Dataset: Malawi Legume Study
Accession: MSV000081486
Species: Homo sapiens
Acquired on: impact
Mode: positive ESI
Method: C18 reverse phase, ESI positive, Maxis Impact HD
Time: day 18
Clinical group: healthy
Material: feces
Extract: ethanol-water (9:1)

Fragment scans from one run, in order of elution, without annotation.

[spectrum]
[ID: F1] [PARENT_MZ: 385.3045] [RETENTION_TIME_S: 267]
129.088 999;
229.189 796;
367.290 609;
368.299 562;
254.203 546;
233.913 531;
158.019 515;
215.165 500;
243.185 500;
123.114 484;
354.036 484;
115.051 468;
127.075 468;
131.083 468;
160.995 468;
191.135 468;
349.276 468;
367.253 468;
182.120 421;
213.153 421;
142.063 406;
163.074 406;
322.323 406;
105.032 390;
175.106 390;
197.010 390;
200.146 390;
267.050 390;
360.094 390;
225.159 375;
124.082 359;
181.012 359;
201.154 359;
257.101 359;
148.115 343;
325.264 343

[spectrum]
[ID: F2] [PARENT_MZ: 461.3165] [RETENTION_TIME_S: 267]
461.314 999;
459.241 144;
443.420 120;
454.399 102;
409.259 99;
143.995 96;
145.079 96;
410.266 93;
411.276 93;
199.015 90;
133.086 87;
325.231 84;
427.280 84;
435.521 84;
195.085 78;
383.368 78;
419.207 78;
304.178 75;
438.934 75;
439.271 72;
148.076 69;
163.144 69;
286.862 69;
411.728 69;
280.146 66;
392.998 66;
212.897 60;
425.142 60;
281.013 57;
370.101 57;
179.023 54;
301.107 54;
99.985 51;
330.875 51;
393.973 51;
239.066 48

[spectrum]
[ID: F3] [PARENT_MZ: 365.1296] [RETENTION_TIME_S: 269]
365.131 999;
243.094 81;
177.020 55;
125.058 39;
298.116 39;
194.078 37;
267.045 37;
137.133 35;
146.027 35;
158.074 35;
281.931 35;
149.058 34;
316.860 34;
254.985 31;
363.174 31;
209.761 30;
352.996 30;
174.976 28;
292.821 28;
297.149 28;
326.877 28;
170.980 27;
203.097 27;
252.899 27;
166.021 26;
225.042 26;
212.143 24;
244.817 24;
274.844 24;
269.065 23;
318.917 23;
339.219 21;
349.144 21

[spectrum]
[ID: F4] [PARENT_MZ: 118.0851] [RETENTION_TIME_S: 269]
118.085 999;
118.121 102;
118.054 31;
118.037 28

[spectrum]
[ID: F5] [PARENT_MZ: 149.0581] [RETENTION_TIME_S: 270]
149.057 999;
105.031 109;
138.051 40;
106.036 36;
95.050 27;
136.992 23;
130.007 19;
104.006 18;
127.028 18;
122.096 17;
131.997 12;
102.078 12;
122.043 12;
123.082 11;
116.001 10

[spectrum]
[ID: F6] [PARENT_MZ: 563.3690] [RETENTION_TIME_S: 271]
563.372 999;
177.109 159;
146.095 100;
561.285 71;
133.084 70;
102.066 54;
515.217 46;
350.104 45;
354.355 45;
269.327 43;
89.058 42;
322.055 42;
277.047 41;
438.537 41;
187.149 39;
87.042 37;
387.465 37;
527.321 37;
131.070 35;
221.134 35;
269.087 35;
314.861 35;
478.276 35;
540.610 35;
195.038 34;
374.864 34;
417.090 33;
522.840 33;
200.126 32;
305.142 32;
418.133 32;
499.044 32;
504.996 32;
518.982 32;
164.098 30;
319.164 30

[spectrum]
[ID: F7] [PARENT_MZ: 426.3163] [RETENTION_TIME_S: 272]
355.262 999;
373.270 444;
374.273 231;
356.263 223;
245.149 215;
289.087 132;
334.139 109;
285.203 107;
391.275 99;
177.114 86;
252.982 86;
135.119 81;
351.065 79;
117.072 76;
171.110 76;
183.133 76;
245.999 76;
340.227 76;
386.007 76;
407.057 76;
227.162 71;
255.256 71;
293.143 68;
297.245 68;
121.099 66;
275.148 63;
345.090 63;
144.089 61;
208.155 61;
216.177 61;
185.124 58;
351.174 58;
411.203 58;
105.033 56;
235.130 56;
241.188 56

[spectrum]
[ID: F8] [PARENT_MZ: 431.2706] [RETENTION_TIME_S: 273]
431.273 999;
275.990 112;
219.013 101;
275.197 84;
292.918 81;
287.944 79;
366.138 76;
129.096 74;
166.084 71;
261.178 71;
382.747 71;
246.062 68;
299.237 68;
316.939 68;
356.687 68;
365.114 66;
81.032 61;
389.269 61;
413.008 61;
285.058 58;
157.086 56;
159.115 56;
173.128 56;
192.023 56;
371.249 56;
397.147 56;
409.459 56;
306.888 53;
140.066 51;
245.071 51;
279.085 51;
346.727 51;
370.157 51;
191.103 48;
333.936 48;
365.921 48

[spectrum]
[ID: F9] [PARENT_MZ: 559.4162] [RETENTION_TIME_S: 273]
541.398 999;
117.091 872;
175.131 647;
221.136 497;
89.058 323;
290.986 289;
367.267 243;
517.512 231;
438.048 219;
146.090 214;
143.057 208;
233.167 208;
359.431 208;
166.084 196;
309.018 196;
544.976 196;
226.221 185;
423.886 185;
557.233 185;
77.062 179;
334.092 179;
408.298 173;
157.082 167;
542.104 167;
542.401 162;
176.139 156;
177.105 156;
500.228 156;
215.019 150;
254.130 150;
276.155 150;
297.982 150;
371.128 150;
115.074 144;
203.174 144;
442.346 144

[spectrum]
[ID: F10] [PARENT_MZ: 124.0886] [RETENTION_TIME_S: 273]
124.085 999;
85.038 55;
90.938 49;
102.968 46;
95.087 42

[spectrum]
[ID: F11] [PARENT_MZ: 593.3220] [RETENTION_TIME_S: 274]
343.161 999;
180.099 779;
303.165 524;
591.308 430;
344.166 190;
593.330 175;
304.167 135;
468.241 116;
345.173 72;
124.069 66;
211.119 62;
133.084 61;
164.071 61;
181.105 56;
466.232 54;
305.171 49;
467.229 49;
210.112 46;
269.122 45;
590.292 44;
283.138 43;
165.072 40

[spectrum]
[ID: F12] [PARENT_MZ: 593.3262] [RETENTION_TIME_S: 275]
303.167 999;
180.099 755;
343.160 370;
593.325 250;
591.311 203;
468.243 197;
344.167 144;
304.169 141;
181.102 75;
124.077 53;
469.246 40

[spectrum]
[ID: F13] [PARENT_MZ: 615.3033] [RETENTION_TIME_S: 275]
615.309 999;
202.082 524;
313.148 516;
325.147 337;
89.059 221;
133.089 168;
177.113 153;
552.186 125;
146.053 123;
570.276 110;
221.119 98;
254.918 93;
326.160 93;
287.944 91;
327.358 89;
129.051 87;
102.072 85;
337.099 83;
203.085 78;
87.039 76;
539.995 74;
534.014 72;
613.167 72;
365.142 70;
522.120 70;
416.217 68;
155.100 66;
377.176 66;
537.807 66;
366.144 64;
383.323 64;
188.106 62;
610.325 62;
123.056 59;
124.078 59;
156.093 59

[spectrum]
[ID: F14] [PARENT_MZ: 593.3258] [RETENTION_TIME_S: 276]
303.167 999;
180.100 798;
343.161 290;
593.327 253;
304.170 185;
468.245 176;
344.168 115;
591.310 107;
469.245 72;
181.103 68;
124.074 56;
164.070 46

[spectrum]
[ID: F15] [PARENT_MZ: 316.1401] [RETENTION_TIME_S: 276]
149.057 999;
180.100 167;
105.031 129;
150.060 126;
240.052 72;
303.166 45

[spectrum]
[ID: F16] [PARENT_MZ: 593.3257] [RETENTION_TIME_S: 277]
303.167 999;
180.100 716;
593.324 257;
343.161 246;
468.244 190;
304.169 155;
344.166 108;
591.310 90;
181.104 71;
124.074 60;
469.244 45

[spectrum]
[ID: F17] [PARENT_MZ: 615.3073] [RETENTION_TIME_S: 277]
615.303 999;
313.149 927;
325.148 494;
202.081 310;
180.102 206;
326.148 200;
314.145 157;
303.160 114;
281.159 110;
613.302 110;
102.068 106;
245.931 102;
315.162 98;
243.150 92;
133.083 90;
247.931 90;
310.191 90;
190.080 88;
397.237 88;
175.083 82;
490.210 82;
327.259 78;
571.234 76;
80.052 74;
177.101 74;
363.194 74;
145.011 72;
415.090 72;
400.126 69;
283.132 65;
255.213 63;
197.011 57;
248.918 57;
367.145 57;
446.251 57;
584.521 57

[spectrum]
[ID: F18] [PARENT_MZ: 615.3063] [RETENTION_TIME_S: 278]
615.307 999;
313.148 793;
325.146 430;
202.083 386;
315.164 165;
221.133 141;
166.083 139;
314.148 133;
511.210 130;
395.217 124;
313.074 121;
492.242 121;
575.281 121;
200.794 115;
137.094 109;
177.036 109;
201.087 106;
203.086 103;
314.093 100;
527.488 100;
134.092 97;
177.104 97;
146.089 94;
180.100 94;
188.096 94;
370.923 94;
111.067 91;
185.946 88;
532.080 88;
199.121 85;
244.927 85;
97.024 82;
181.106 82;
291.110 82;
305.162 82;
344.180 82

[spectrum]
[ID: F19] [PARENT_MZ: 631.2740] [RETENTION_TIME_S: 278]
631.275 999;
365.131 330;
347.123 168;
177.110 145;
366.142 134;
508.205 134;
240.053 110;
222.035 102;
337.101 96;
133.082 94;
218.049 93;
348.126 93;
359.115 89;
226.885 77;
304.169 77;
360.123 74;
367.165 74;
261.795 70;
295.697 70;
406.205 68;
293.140 62;
377.135 62;
381.201 62;
154.011 60;
265.167 59;
309.190 59;
321.794 57;
492.049 57;
210.117 55;
509.185 55;
232.130 53;
480.797 53;
548.885 53;
209.054 51;
299.019 51;
314.141 51

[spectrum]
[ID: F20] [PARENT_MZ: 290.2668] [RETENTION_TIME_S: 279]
290.265 999;
242.247 226;
166.081 141;
165.115 113;
255.016 90;
105.032 74;
210.955 72;
99.113 69;
158.963 62;
190.964 62;
148.118 59;
213.041 59;
163.034 56;
255.125 56;
256.063 56;
270.017 56;
124.079 46;
243.246 46;
271.233 46;
121.063 44

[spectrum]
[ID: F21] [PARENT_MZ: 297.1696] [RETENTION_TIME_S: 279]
166.085 999;
180.100 759;
126.089 567;
235.130 361;
125.082 285;
167.088 173;
124.073 141;
154.077 120;
164.069 104;
84.084 102;
270.128 100;
81.065 96;
120.078 96;
291.159 88;
211.123 86;
131.073 82;
124.031 80;
285.151 80;
162.962 73;
294.165 69;
149.079 65;
154.047 65;
195.094 65;
127.091 61;
140.083 61;
168.099 61;
126.055 57;
284.140 57;
137.057 55;
181.100 55;
182.098 55;
134.088 53;
171.106 53;
261.139 51;
220.107 49;
233.105 49

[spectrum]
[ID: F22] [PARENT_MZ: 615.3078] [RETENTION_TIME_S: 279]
615.307 999;
313.148 430;
202.082 272;
325.147 252;
303.166 107;
180.098 99;
314.147 80;
146.055 52;
347.119 45;
326.151 39;
468.242 38;
613.288 36;
490.226 34;
367.161 31;
315.152 30;
190.081 21;
281.158 19;
593.329 19;
247.128 18;
469.242 18;
491.238 17

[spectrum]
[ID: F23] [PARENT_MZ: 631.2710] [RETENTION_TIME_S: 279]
631.269 999;
365.135 722;
347.121 460;
240.051 253;
222.040 246;
303.167 240;
329.116 194;
506.193 170;
359.118 159;
180.100 124;
508.201 124;
218.049 122;
204.030 120;
303.846 113;
316.145 111;
400.107 107;
366.129 105;
254.070 96;
258.052 92;
271.148 89;
401.141 87;
89.060 81;
304.169 79;
365.088 79;
346.821 76;
550.296 76;
592.940 76;
345.149 74;
502.186 74;
552.147 74;
561.275 74;
266.980 72;
337.105 72;
224.104 70;
318.135 70;
381.112 70

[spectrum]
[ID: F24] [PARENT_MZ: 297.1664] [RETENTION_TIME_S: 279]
166.084 999;
180.100 816;
235.126 711;
154.074 534;
126.091 515;
131.071 423;
125.082 356;
164.068 169;
167.085 151;
127.091 149;
271.140 145;
124.075 141;
172.087 141;
285.157 139;
291.169 133;
179.092 115;
239.145 111;
273.172 111;
207.096 95;
224.127 95;
269.129 93;
234.123 87;
263.145 87;
137.077 85;
196.098 85;
105.032 79;
120.079 79;
211.124 75;
286.154 75;
132.079 72;
136.121 72;
131.960 70;
140.079 67;
230.146 66;
283.146 64;
125.032 62

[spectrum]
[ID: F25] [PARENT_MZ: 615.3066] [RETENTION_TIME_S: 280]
615.306 999;
313.149 373;
202.083 200;
325.148 183;
180.098 105;
303.168 99;
314.152 87;
326.151 64;
490.222 63;
468.246 38;
304.168 28;
188.061 27;
367.156 25;
593.326 25;
347.124 22;
594.326 21;
190.082 18;
102.065 18;
365.134 16;
343.163 16;
203.082 16

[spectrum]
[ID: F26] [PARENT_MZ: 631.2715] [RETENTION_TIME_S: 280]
631.271 999;
365.132 550;
347.123 425;
329.111 204;
366.136 137;
180.100 125;
508.204 122;
303.168 113;
359.124 103;
258.060 98;
303.147 93;
337.105 87;
348.131 85;
341.111 80;
222.042 72;
399.126 72;
242.071 71;
327.127 69;
294.825 68;
181.102 64;
254.068 63;
191.018 61;
357.150 61;
506.184 60;
525.205 58;
240.042 55;
460.304 55;
472.744 55;
526.589 55;
210.108 53;
383.132 53;
452.196 53;
89.065 51;
318.111 51;
466.161 51;
366.096 50

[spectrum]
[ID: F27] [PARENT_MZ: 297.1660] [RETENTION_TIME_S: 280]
166.083 999;
180.101 838;
154.074 568;
125.082 465;
126.088 272;
131.070 228;
271.142 213;
164.069 211;
235.126 190;
167.085 118;
127.091 114;
120.078 108;
124.075 108;
168.102 85;
172.087 85;
273.148 84;
269.124 82;
274.167 82;
181.107 80;
257.246 72;
225.135 70;
237.157 66;
240.159 66;
163.076 63;
84.079 61;
87.080 61;
270.093 59;
291.166 57;
138.090 55;
165.071 55;
284.155 55;
179.086 51;
188.144 51;
192.908 51;
285.147 51;
116.062 49

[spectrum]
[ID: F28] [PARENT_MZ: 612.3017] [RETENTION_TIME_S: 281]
313.146 999;
202.082 836;
303.165 417;
325.146 363;
180.099 340;
314.152 172;
89.059 123;
593.329 120;
146.054 117;
490.218 115;
347.123 114;
326.149 110;
365.136 99;
133.086 85;
337.099 77;
190.080 71;
343.159 70;
222.042 67;
329.116 66;
366.144 65;
367.161 65;
281.160 63;
304.166 63;
344.167 63;
349.131 60;
468.244 58;
188.064 57;
524.183 52;
199.124 50;
508.205 50;
482.179 48;
303.126 46;
283.257 45;
134.085 41;
322.157 41

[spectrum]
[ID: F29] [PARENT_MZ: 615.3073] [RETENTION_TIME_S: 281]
615.307 999;
313.148 446;
202.082 223;
325.149 135;
303.169 83;
314.152 79;
180.099 66;
326.151 57;
146.055 53;
188.063 33;
490.233 33;
511.194 32;
124.077 32;
325.107 25;
365.145 24;
190.082 23;
327.157 22;
133.081 21;
281.156 21;
185.072 20;
203.084 20;
304.172 19;
613.294 18

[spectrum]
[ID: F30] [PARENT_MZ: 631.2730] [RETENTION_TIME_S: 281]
631.270 999;
347.122 714;
365.140 535;
341.118 211;
240.053 164;
508.201 142;
400.114 130;
359.123 108;
330.116 104;
242.067 99;
582.932 97;
224.059 95;
366.139 93;
377.123 93;
586.600 91;
452.184 88;
336.691 86;
259.138 84;
358.964 84;
383.123 84;
506.180 84;
121.848 82;
524.058 82;
239.034 80;
401.140 78;
329.100 76;
470.112 76;
235.126 73;
270.894 73;
382.056 73;
625.939 73;
166.085 69;
236.036 69;
242.113 69;
168.104 67;
206.922 67

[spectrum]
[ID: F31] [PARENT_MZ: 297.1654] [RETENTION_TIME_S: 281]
166.084 999;
180.099 927;
131.070 444;
125.083 245;
154.069 238;
179.093 227;
235.127 216;
126.089 209;
163.079 209;
124.072 173;
134.093 166;
235.101 162;
136.080 155;
271.136 148;
145.066 141;
291.172 141;
105.013 133;
174.995 123;
234.856 123;
167.087 115;
187.109 115;
205.088 115;
290.158 112;
191.046 108;
181.098 105;
199.120 105;
224.959 105;
284.051 101;
123.056 97;
196.107 97;
236.042 97;
295.224 97;
96.086 94;
191.147 94;
197.104 94;
283.147 94

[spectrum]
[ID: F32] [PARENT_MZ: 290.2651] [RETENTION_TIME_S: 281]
290.265 999;
242.247 386;
253.131 94;
243.236 82;
118.083 80;
166.085 80;
186.009 73;
264.001 73;
137.068 71;
210.218 66;
211.054 61;
161.008 59;
266.932 59;
84.961 56;
124.080 56;
184.091 52;
246.219 52;
186.997 49;
249.087 49;
106.032 47;
267.053 47;
273.863 47

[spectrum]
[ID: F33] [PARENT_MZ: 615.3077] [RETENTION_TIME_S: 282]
615.307 999;
313.148 458;
325.149 219;
202.078 126;
490.225 106;
303.163 76;
326.153 60;
180.101 53;
365.129 49;
314.147 33;
309.948 32;
358.704 31;
190.085 31;
146.055 29;
613.313 28;
315.155 28;
203.085 27;
283.135 27;
327.175 27;
366.169 27;
281.160 26;
133.081 26;
511.205 24;
188.089 24;
307.148 24;
283.078 23;
254.139 22;
337.098 22;
367.141 22;
586.986 21;
131.072 21;
255.181 20;
313.098 20;
491.239 20;
167.094 19;
235.124 19

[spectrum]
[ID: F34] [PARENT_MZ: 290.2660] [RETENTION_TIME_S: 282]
290.263 999;
242.245 635;
243.253 175;
218.901 99;
118.123 86;
153.094 83;
257.153 83;
207.146 79;
256.123 79;
145.015 76;
187.018 76;
242.212 76;
117.079 73;
174.988 73;
243.219 73;
203.096 69;
236.204 56;
219.937 53

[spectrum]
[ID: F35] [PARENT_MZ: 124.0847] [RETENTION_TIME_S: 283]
124.084 999;
119.016 45;
81.068 44;
108.956 37;
99.950 32;
108.081 32;
83.060 29

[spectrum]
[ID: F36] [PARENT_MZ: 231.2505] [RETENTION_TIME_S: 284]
218.067 999;
167.077 947;
176.034 894;
124.043 789;
125.032 789;
163.074 736;
217.977 736;
177.089 684;
212.246 684;
197.008 657;
105.032 500;
186.106 447;
210.964 447

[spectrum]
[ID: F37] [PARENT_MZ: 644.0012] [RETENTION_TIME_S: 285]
644.006 999;
339.121 182;
391.078 136;
133.084 133;
265.158 124;
368.024 112;
124.082 109;
291.685 109;
422.066 109;
261.827 97;
493.082 94;
177.112 91;
233.109 91;
337.096 91;
330.140 88;
479.021 88;
362.918 82;
637.179 82;
243.103 79;
518.196 79;
301.149 76;
428.733 76;
479.357 76;
519.982 76;
641.006 76;
143.065 73;
151.085 73;
168.108 73;
354.172 73;
405.164 73;
485.202 73;
506.275 73;
249.977 70;
271.130 70;
315.115 70;
363.066 70

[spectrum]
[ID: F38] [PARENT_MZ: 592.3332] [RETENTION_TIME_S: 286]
303.165 999;
180.100 847;
343.162 427;
344.165 255;
468.242 143;
304.169 105;
181.103 91;
124.073 73;
164.069 72;
466.229 70

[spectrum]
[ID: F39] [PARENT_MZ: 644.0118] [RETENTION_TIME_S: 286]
133.084 999;
618.010 777;
337.101 707;
595.111 694;
89.058 569;
486.776 500;
446.907 485;
345.101 472;
557.874 472;
146.092 444;
331.175 444;
102.066 416;
258.130 402;
158.097 388;
513.539 388;
596.476 388;
642.331 388;
251.008 375;
561.273 375;
233.071 361;
508.127 361;
211.152 347;
406.857 347;
465.993 347;
489.143 347;
124.082 333;
636.059 333;
223.155 319;
341.215 319;
524.069 319;
87.039 305;
160.997 305;
163.070 305;
420.167 305;
458.142 305;
536.093 305

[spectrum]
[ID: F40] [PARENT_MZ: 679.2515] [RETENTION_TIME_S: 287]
365.131 999;
337.100 475;
366.137 174;
394.209 87;
366.940 61;
338.110 60;
456.010 55;
136.007 47;
646.157 47;
262.046 45;
283.056 43;
336.757 43;
489.733 43;
561.441 43;
89.059 42;
268.890 42;
278.132 42;
133.062 40;
261.020 40;
390.089 40;
460.172 40;
664.068 40
